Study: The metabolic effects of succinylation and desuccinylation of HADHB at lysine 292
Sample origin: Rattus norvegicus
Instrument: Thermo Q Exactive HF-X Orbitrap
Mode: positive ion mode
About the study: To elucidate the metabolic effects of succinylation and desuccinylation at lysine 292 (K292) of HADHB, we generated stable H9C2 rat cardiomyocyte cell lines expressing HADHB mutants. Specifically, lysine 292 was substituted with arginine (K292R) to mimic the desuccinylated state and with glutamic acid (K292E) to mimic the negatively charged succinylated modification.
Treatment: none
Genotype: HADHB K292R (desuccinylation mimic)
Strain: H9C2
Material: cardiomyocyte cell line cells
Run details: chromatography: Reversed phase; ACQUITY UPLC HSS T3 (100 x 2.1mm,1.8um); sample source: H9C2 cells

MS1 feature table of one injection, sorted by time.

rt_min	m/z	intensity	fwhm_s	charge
3.03	430.2655	6.5e5	4	-
3.04	355.6923	4.5e6	6	2
3.04	617.9464	4.4e6	11	-
3.04	265.5107	2.7e6	29	-
3.04	144.9824	2.4e6	117	-
3.04	292.2123	2.0e6	7	2
3.04	705.9422	1.8e6	10	-
3.04	542.7893	1.3e6	4	-
3.04	549.8419	1.2e6	6	-
3.04	472.9181	8.2e5	3	3
3.04	371.1007	7.3e5	9	-
3.04	82.0656	6.6e5	34	-
3.05	355.9442	3.7e6	6	2
3.05	255.1207	1.2e6	8	-
3.05	188.1280	1.0e6	8	-
3.05	83.0667	7.4e5	8	-
3.05	721.3725	7.1e5	5	-
3.05	438.4417	7.0e5	5	-
3.05	366.8929	6.7e5	8	-
3.05	444.0329	6.7e5	22	-
3.05	95.0690	6.7e5	63	-
3.05	445.1201	5.9e5	20	-
3.05	213.1105	5.4e5	11	-
3.07	434.2293	7.0e6	5	-
3.07	542.0364	3.6e6	5	2
3.07	434.4308	3.0e6	6	-
3.07	549.5096	2.7e6	16	-
3.07	473.9230	1.8e6	11	3
3.07	456.2378	1.2e6	5	-
3.07	722.3745	1.1e6	5	3
3.07	456.0383	9.3e5	7	-
3.07	580.8968	9.0e5	5	-
3.07	986.3943	8.8e5	5	-
3.07	217.1801	7.8e5	69	-
3.07	685.1983	6.1e5	7	-
3.07	146.1656	5.9e5	7	-
3.07	352.1890	5.6e5	8	-
3.07	98.9885	5.0e5	12	-
3.08	265.1765	5.8e6	34	-
3.08	542.2872	3.8e6	6	-
